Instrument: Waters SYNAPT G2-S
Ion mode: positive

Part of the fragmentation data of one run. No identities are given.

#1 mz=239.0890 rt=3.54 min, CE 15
56.9653 10
103.0551 10
110.9754 100
114.9806 11
138.9697 12
147.0087 10
156.8906 14
156.9807 33
165.1043 10
199.1471 10

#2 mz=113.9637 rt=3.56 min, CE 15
50.9953 57
53.0792 62
61.0097 100
62.0440 41
65.9524 67
80.9882 63
80.9947 89
82.9184 51
92.0031 81
105.0721 43

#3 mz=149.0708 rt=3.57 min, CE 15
74.9376 28
89.9403 24
97.8767 23
106.0527 39
121.0793 100
149.0736 83

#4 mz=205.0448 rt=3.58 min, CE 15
117.0569 58
118.0643 44
119.0682 40
127.8876 38
130.0665 42
137.0731 58
146.0617 63
147.9086 48
149.9071 100
170.0599 62

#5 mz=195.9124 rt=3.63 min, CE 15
72.9376 90
78.0440 24
82.0067 100
89.0843 17
96.9622 36
99.8947 33
115.9650 24
120.9409 30
120.9532 40
180.0326 22

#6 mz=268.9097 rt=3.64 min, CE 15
78.0454 64
93.9758 59
130.9069 57
158.8950 95
167.0179 49
176.9133 68
185.9870 100
200.8156 49
210.8807 55
242.9744 55

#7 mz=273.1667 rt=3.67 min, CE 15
128.8732 75
132.9013 90
149.9069 56
155.8596 48
160.0119 57
173.8684 44
180.8646 59
209.9523 83
232.8311 100
265.8360 78

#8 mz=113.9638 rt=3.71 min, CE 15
76.3276 100
76.3572 60
79.3589 35
83.3825 44

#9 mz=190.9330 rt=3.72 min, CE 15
92.0586 27
107.0492 100
115.0148 52
116.9939 27
123.9665 45
134.0602 32
134.8880 25
135.0437 53
150.0559 43
151.9143 31

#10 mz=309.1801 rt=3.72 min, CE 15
209.8728 100
210.8724 12
210.8840 6
211.8687 5
211.8772 4
227.8841 17
250.8983 26
268.9122 10

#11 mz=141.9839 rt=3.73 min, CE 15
60.9849 71
62.9834 88
98.9597 41
109.9627 100
122.0173 55

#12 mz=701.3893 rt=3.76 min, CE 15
325.3217 1
494.3432 1
534.9989 1
625.0032 1
625.0568 1
701.3887 100

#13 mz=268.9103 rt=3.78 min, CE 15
104.0986 73
132.9037 61
136.8506 41
155.8591 48
182.8691 46
196.9953 61
210.8784 56
212.8688 61
228.9695 69
243.0711 100

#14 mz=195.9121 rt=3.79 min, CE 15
72.9367 36
85.9440 21
104.9606 49
113.9640 100
116.9647 31
117.9594 23
120.9542 36
154.0645 21
156.0418 35
177.1624 23

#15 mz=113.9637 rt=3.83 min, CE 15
70.9236 58
71.0330 33
72.9354 29
76.1111 100
98.0537 60
100.1295 75
104.0516 58
106.8671 42

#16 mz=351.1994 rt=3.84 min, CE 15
117.0318 80
132.9012 100
188.8388 45
200.8434 43
208.8783 50
215.9754 43
224.8444 38
266.1603 46
316.7480 44
347.1990 41

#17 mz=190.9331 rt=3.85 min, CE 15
79.0532 73
81.0698 70
107.0498 35
110.0108 100
128.0161 55

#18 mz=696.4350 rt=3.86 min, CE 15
212.0302 46
367.3668 39
417.4192 38
523.0974 38
598.6915 42
679.4143 100
680.4030 58
680.4146 61
696.4260 66
696.4391 100

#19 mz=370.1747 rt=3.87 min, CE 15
124.0892 42
127.9926 71
183.1238 39
204.1417 100
206.8250 49
230.9441 46
234.9094 56
234.9992 68
246.8335 46
255.8159 93

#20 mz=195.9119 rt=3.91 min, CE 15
72.9362 96
113.9634 54
120.9531 100
127.0510 79
138.9628 32
139.8247 37
139.8661 38
155.8394 37
158.9722 40
187.9213 52

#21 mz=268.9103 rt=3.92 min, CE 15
108.9657 60
123.0430 70
132.9024 43
137.9650 50
149.9074 57
171.0956 70
209.8732 52
212.8822 87
220.9509 72
244.8271 100

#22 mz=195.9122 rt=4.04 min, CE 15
72.9380 100
120.9381 32
120.9549 51
122.9486 33
131.0708 31
136.0464 39
137.0833 28
138.9650 30
155.0872 31
156.9776 30

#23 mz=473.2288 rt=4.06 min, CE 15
210.1735 73
226.8917 67
250.8744 75
293.2795 79
321.7837 69
342.8375 64
391.0940 100
408.4120 82
448.7349 56
473.2272 55

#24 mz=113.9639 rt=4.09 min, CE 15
54.9427 48
70.0008 81
70.0849 61
78.9114 71
92.1129 78
95.8867 58
100.9414 45
111.9680 100

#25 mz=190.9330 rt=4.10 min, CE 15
103.0510 46
107.0510 100
107.9641 66
131.0875 89
131.9075 54
132.0904 86
132.9057 80
135.0460 66
150.9176 63
182.0430 97

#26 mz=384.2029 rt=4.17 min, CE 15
196.0532 3
207.8763 4
210.8915 3
253.9971 4
278.8630 3
307.8959 3
323.7618 3
348.3840 4
365.1776 3
384.2034 100

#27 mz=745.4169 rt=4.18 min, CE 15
250.0529 1
283.3246 1
294.1627 1
314.8834 1
339.3277 1
473.5529 1
541.0307 1
675.7147 1
735.8649 1
745.4152 100

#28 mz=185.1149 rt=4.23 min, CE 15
89.0877 60
131.0860 88
140.9144 100
143.8973 56
144.8978 56
146.8988 64

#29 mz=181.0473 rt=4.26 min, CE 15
97.9687 51
98.9613 100
98.9721 36
113.9635 41
115.0533 24
118.0646 34
140.8967 30
141.0732 35
141.0994 22
149.0477 22

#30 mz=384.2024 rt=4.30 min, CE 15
53.9387 8
55.9218 6
155.0428 6
185.8190 7
192.2027 7
254.0288 9
262.3016 6
268.9415 6
345.9904 6
384.2015 100

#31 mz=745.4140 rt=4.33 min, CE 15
112.0881 51
368.2407 56
396.0711 93
407.1221 100
461.1376 70
483.5119 67
496.6844 93
566.1637 54
724.3158 64
745.4094 98

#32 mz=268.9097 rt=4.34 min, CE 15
98.9627 100
132.9046 76
155.8589 75
164.9285 45
168.9268 42
170.8686 43
191.1085 70
192.8730 69
194.9125 60
216.9367 63

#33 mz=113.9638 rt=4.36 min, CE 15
69.0754 100
71.9358 86
71.9525 52
86.0067 65
87.0239 66
94.9112 62
100.8920 93

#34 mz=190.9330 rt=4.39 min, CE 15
70.9419 18
70.9530 32
79.0534 44
132.9716 23
135.0438 44
150.0288 100
150.9140 26
152.9103 44
168.9251 23
189.1568 62

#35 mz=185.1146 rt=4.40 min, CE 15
84.9627 30
90.0342 100
100.9582 29
126.9471 68
128.8954 18
132.9048 17
144.8957 21

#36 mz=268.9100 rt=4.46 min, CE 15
132.9039 100
139.8634 23
140.8889 19
152.8960 17
165.0224 43
169.9312 24
170.1019 21
173.8672 24
182.9405 20
225.8805 25

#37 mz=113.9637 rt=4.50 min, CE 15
57.9196 55
59.0237 40
65.9532 25
84.0992 79
90.8940 71
103.8881 100
104.9986 41

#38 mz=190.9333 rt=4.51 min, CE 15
104.9594 41
105.9606 32
107.0456 25
123.0697 49
133.0749 41
135.0440 68
147.0952 100
150.9165 54
174.0913 58

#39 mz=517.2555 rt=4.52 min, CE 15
136.0216 8
163.0334 58
164.0350 10
191.0607 22
191.0655 29
284.7550 10
295.7207 10
314.9012 8
355.8243 9
517.2584 100

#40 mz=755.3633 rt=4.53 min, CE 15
143.8670 51
187.0846 59
465.3270 53
485.3111 55
526.7543 63
536.1892 76
638.6096 65
652.7391 87
659.9752 61
704.3756 100

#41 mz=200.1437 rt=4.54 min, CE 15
97.9306 40
116.9765 36
129.0667 51
133.9816 29
137.9628 26
164.9015 58
169.9698 42
170.0996 75
171.1019 28
200.1409 100

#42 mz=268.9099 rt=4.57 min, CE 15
148.9018 91
156.8894 74
163.0450 61
170.8634 100
171.0327 65
171.8898 69
173.9296 78
184.8828 65
188.8583 69
216.9392 63

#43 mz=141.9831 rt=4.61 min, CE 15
98.0994 100
98.9580 48
100.9584 58
104.9540 77
115.0556 45

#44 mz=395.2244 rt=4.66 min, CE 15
58.0415 42
198.8222 43
232.9047 41
241.8069 47
266.2226 41
289.7948 59
290.8082 100
299.7654 47
358.7711 43
391.6991 52

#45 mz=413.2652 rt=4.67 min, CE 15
148.0387 98
212.8254 43
302.1434 41
311.8334 73
315.3911 62
323.7661 76
328.8892 49
329.7657 65
355.8097 100
413.2685 75

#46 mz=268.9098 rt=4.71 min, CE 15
110.9171 54
144.0427 53
149.9082 49
156.8887 59
157.8919 73
157.9769 66
169.8726 77
180.9168 100
185.8631 76
186.8873 63

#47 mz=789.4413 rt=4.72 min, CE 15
296.2338 1
436.8422 1
464.9360 2
471.7782 1
532.8968 1
658.6115 1
690.5585 1
706.0178 1
760.8141 2
789.4430 100

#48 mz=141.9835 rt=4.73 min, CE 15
100.9557 100
115.0509 63
116.0592 46
127.1354 30

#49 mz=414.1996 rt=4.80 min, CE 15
140.0717 100
189.0403 69
250.1950 42
267.2736 52
291.8213 42
322.7350 53
349.1636 42
393.2490 41
395.2090 48
397.3273 49

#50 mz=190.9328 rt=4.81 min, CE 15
79.0546 35
132.9755 78
134.8934 37
135.0465 100
142.1707 54
148.9175 43
149.9753 48
150.9124 77
167.0013 51
176.1166 55

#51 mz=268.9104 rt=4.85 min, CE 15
132.9073 61
139.8634 74
158.8864 62
160.8691 58
167.8620 75
176.8150 74
185.9113 44
192.9137 77
194.9091 57
210.8833 100

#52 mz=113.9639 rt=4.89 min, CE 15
62.8869 92
63.0214 72
66.9507 58
73.9863 65
89.0302 73
90.0381 88
101.0924 100
106.9423 92

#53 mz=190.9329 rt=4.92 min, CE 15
79.0527 41
100.9337 49
104.9597 43
105.9615 34
107.0510 43
117.9380 51
140.9219 80
144.0798 78
150.9161 100
152.1190 57

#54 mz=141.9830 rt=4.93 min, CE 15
100.9560 30
102.9536 100

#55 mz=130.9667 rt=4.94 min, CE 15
65.8062 75
73.1611 100
98.9628 90
126.9589 85

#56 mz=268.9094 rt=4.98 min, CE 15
98.9741 100
125.0048 52
147.1161 66
152.9044 57
166.9387 59
196.8912 51
198.9283 63
200.8589 53
231.9446 83
255.8574 53

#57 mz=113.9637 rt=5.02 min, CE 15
51.0095 55
53.9782 100
56.8907 33
66.8878 30
66.9214 69
85.9560 33
91.9275 41
96.9147 80
103.1316 35
108.8585 39

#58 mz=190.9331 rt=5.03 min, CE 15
72.9393 26
77.0393 91
115.0312 100
131.8998 50
132.8987 48
132.9035 78
133.1011 52
135.0428 63
150.9108 43
152.0597 52

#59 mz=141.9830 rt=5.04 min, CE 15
60.9860 68
100.9578 83
103.9533 85
103.9572 44
107.8688 100

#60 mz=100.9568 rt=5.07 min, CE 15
51.3550 49
65.1578 100

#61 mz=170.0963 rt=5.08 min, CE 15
72.9369 65
89.9386 21
93.0573 30
97.9338 22
107.9482 26
112.9547 100
130.9056 19
144.0816 24
155.0712 18
170.0975 26

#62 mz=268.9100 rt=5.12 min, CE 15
120.9547 54
127.0559 45
149.1309 100
155.8643 54
156.8875 51
158.8904 54
182.9351 95
187.8804 40
210.8827 55
239.2709 52

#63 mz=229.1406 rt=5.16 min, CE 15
75.9933 40
76.9360 38
132.9027 84
140.1846 34
148.9084 45
150.9162 100
166.9302 44
172.0644 42
186.2332 44
229.1392 57

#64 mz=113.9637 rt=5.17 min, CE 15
109.1608 100

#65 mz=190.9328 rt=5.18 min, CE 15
107.0480 100
107.0844 21
109.9687 21
119.0486 47
135.0433 26
135.1400 97

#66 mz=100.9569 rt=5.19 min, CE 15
80.4267 100

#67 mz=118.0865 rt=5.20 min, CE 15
92.8352 100

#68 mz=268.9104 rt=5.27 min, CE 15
140.8733 30
142.9667 30
148.8989 93
168.9178 45
172.0628 46
182.0696 40
192.9077 36
199.8683 61
201.0798 32
210.8830 100

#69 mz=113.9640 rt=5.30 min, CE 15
58.9633 19
64.0284 32
66.9447 21
74.8900 22
77.9713 22
85.0931 23
89.1061 25
93.9407 100
103.9390 18
112.0726 18

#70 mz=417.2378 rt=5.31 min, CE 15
133.0852 45
142.0223 60
241.1615 28
249.8367 35
311.7989 53
311.8353 100
322.7589 29
331.1095 30
359.1452 37
399.4596 32

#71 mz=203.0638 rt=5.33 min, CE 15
91.0533 16
136.0188 18
136.0231 24
143.0594 21
159.0942 29
163.0317 17
188.0394 36
190.0355 19
203.0624 87
203.0667 100

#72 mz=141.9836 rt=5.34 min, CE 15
96.9634 54
98.9613 58
100.9579 100
104.0106 72

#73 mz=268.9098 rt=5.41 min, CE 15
132.9038 81
133.9009 71
149.9054 100
157.1012 73
166.9335 92
183.9380 79
187.8776 65
199.9324 67
208.8866 79
210.8805 72

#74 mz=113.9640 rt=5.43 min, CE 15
57.9390 40
62.9620 33
86.0659 67
86.8880 47
86.9734 100
89.1050 42
89.1110 60
111.0241 51
111.8395 33

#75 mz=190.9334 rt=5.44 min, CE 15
70.9409 29
110.0774 44
132.9063 80
135.0414 31
150.9122 25
155.1641 31
163.1183 68
189.1048 100

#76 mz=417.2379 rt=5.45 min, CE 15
227.8859 64
249.8386 57
267.8474 64
306.2681 61
311.8339 100
316.2876 86
316.8013 57
333.8114 60
360.2826 77
397.2077 84

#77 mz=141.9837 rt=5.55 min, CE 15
98.9596 45
100.9558 40
100.9892 100
115.0580 55

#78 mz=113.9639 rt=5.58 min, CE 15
52.9876 57
62.9355 43
83.0842 83
101.0962 100

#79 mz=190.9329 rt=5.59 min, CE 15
77.0375 39
84.9374 37
107.0488 100
116.9339 27
132.9053 25
135.0388 26
138.9407 21
150.9163 17
163.0843 19
170.1108 14

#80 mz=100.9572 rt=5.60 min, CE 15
53.5439 100

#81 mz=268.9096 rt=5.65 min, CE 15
133.9094 42
145.9111 47
167.9206 90
183.2051 89
188.9694 69
200.1072 77
209.9009 44
210.8835 94
228.7470 60
230.0373 100

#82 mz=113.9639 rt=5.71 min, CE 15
50.0513 54
55.0588 100
57.0357 49
57.0491 71
63.0423 72
68.9861 65
76.9722 85
78.9230 44
93.0460 82
109.8711 53

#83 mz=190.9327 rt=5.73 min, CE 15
88.9595 100
90.9465 50
124.0220 39
132.9062 41
150.9138 32
176.1091 46
178.0712 61

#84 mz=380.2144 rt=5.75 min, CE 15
154.0484 34
172.8660 9
221.1258 8
267.1305 100
268.1342 20
380.2156 83

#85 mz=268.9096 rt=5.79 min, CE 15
134.1252 39
147.0671 60
149.9076 55
151.9124 48
158.8914 39
200.8528 34
202.1118 35
210.8813 100
236.9421 67
266.0696 35

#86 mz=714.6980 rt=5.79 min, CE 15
84.0821 100
312.1114 75
536.4955 59
581.3109 73
606.0560 97
645.8312 58
654.0146 59
655.8030 61
697.6030 71
707.9529 97

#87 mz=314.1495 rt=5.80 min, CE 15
98.9846 72
105.0718 77
117.0696 78
196.0699 63
199.8318 72
207.8815 72
216.8284 67
227.8672 63
238.1334 65
299.1840 100

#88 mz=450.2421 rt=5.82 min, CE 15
290.0702 1
310.8096 1
393.7555 1
413.7587 1
426.2930 1
438.4974 2
450.2423 100

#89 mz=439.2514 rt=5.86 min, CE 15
107.0218 69
115.8398 57
133.0903 97
199.0897 91
291.7823 59
310.3243 73
348.0559 100
352.1082 73
354.0745 57
374.8262 55

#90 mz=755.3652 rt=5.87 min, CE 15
391.0856 64
391.1860 59
640.3194 100
640.9889 74
704.3334 74
734.3040 72
741.3127 59
743.3419 66
747.9003 68
749.3258 72

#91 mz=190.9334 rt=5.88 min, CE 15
68.9425 42
107.0504 100
107.0829 65
108.0529 44
132.9012 88
135.1048 38
170.9130 32

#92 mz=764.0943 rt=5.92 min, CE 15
547.2618 82
635.5464 75
639.2953 65
656.8110 66
683.6019 64
705.3615 53
724.8387 100
726.3235 57
758.8014 72
759.3751 100

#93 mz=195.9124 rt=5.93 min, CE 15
72.9357 65
77.0384 85
85.9453 36
86.0092 42
97.9524 60
115.9646 55
116.9339 29
120.9513 100
153.9789 35
180.0762 38

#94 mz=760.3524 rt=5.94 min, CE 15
232.1929 44
557.1452 69
588.1105 74
628.2649 100
650.0371 82
707.5669 51
751.1771 50
752.8514 91
756.0956 81
760.3436 56

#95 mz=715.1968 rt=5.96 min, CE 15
86.0967 61
110.0721 40
434.7603 46
618.8265 42
676.6574 36
681.8356 37
692.7758 40
695.0096 47
707.4139 55
715.2021 100

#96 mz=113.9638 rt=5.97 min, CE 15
102.7489 100
111.6376 20

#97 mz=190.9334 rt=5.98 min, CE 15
74.0966 52
77.0375 88
95.9597 77
96.9642 100
107.0488 57
107.9641 50
130.9091 52
136.0611 77
150.9180 52
179.0886 62

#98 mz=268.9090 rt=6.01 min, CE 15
104.0629 44
130.9101 86
132.9037 100
156.0897 44
158.0715 52
161.7957 45
166.9371 90
192.8680 37
212.8273 38
253.1905 34

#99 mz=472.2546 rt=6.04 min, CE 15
159.1145 3
221.8811 3
280.2609 3
296.2303 3
342.1647 3
384.7300 3
419.9162 3
429.4689 5
440.2749 3
472.2530 100

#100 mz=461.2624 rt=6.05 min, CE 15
120.0309 60
120.0793 57
126.0219 81
127.0078 57
203.1752 60
280.3263 59
345.7101 59
360.1072 100
381.7397 57
444.3057 72

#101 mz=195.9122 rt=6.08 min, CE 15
72.9374 87
113.9643 42
115.9614 43
117.9329 33
136.0866 47
138.9525 48
167.1222 48
181.0765 62
181.0888 100
191.9354 48

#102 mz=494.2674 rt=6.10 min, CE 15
494.2671 100

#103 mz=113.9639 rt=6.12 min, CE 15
73.4669 100

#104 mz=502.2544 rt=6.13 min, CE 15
233.0716 40
267.0095 55
404.0928 43
405.7679 56
425.8609 55
432.0685 36
461.2527 35
495.8023 34
502.2473 35
502.2572 100

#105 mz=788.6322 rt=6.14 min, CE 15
116.0705 47
639.5858 48
657.6699 48
682.8869 73
701.3823 100
731.3861 79
744.7371 51
764.2051 64
771.3190 45
784.9658 75

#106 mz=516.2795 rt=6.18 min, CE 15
124.1415 1
178.1444 1
318.9583 1
370.2356 1
509.4586 1
516.2802 100

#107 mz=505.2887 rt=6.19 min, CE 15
89.0591 57
193.8404 57
219.1080 61
325.1224 86
345.7568 61
398.9499 100
411.1260 94
416.6761 63
482.2725 63
487.2479 59

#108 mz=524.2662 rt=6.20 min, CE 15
137.0610 64
145.0200 54
150.0648 66
292.1150 59
380.7074 74
396.7049 67
412.1010 49
471.2426 59
508.5882 100
521.7707 69

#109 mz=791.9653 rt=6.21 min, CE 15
390.2181 62
457.9854 62
470.3216 88
642.3054 68
696.8141 74
713.6724 65
742.8259 84
761.7775 100
777.3761 64
790.4445 57

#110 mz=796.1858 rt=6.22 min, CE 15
84.0819 52
315.1801 48
416.2189 41
571.2870 52
661.1599 60
684.8314 100
693.0490 71
695.6716 50
737.3787 64
776.3822 77

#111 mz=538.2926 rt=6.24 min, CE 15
70.9398 1
78.8783 1
79.1120 1
117.1596 1
189.1755 1
264.1316 1
271.0789 1
328.9088 1
380.0170 1
538.2927 100

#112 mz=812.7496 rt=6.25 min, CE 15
84.0448 85
129.1029 60
762.3857 63
779.2685 65
786.4876 72
787.3791 77
791.8102 78
798.8401 100
810.6389 63
810.8282 64

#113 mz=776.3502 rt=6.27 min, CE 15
86.0961 60
120.0802 100
129.1014 91
594.9348 61
637.0928 89
651.7651 86
652.1567 80
724.8594 87
728.8622 71
731.2241 68

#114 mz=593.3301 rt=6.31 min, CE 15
51.0280 5
77.8793 5
285.1581 9
343.1635 60
344.1714 100
345.1758 32
468.2466 15
469.2531 9
470.2621 10
593.3300 61

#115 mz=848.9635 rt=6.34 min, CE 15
110.0717 69
120.0808 98
129.1028 82
637.4318 66
664.0782 84
753.9991 85
754.3933 68
800.0811 100
812.3797 67
846.1023 66

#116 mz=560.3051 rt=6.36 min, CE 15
162.0661 28
200.1010 26
238.1687 37
320.0345 38
321.3734 30
401.7382 31
404.4621 39
440.8938 32
499.7030 30
560.3083 100

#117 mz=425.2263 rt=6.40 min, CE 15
88.9995 100
89.0377 5
135.1195 6
138.9199 16
157.1026 11
193.0748 13
220.9996 20
272.9202 29
369.1326 5
425.2316 8

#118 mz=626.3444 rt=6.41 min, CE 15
102.0708 9
228.1008 9
251.2256 13
306.0772 6
386.1821 7
465.4288 6
501.8827 6
517.0582 6
582.1113 6
626.3465 100
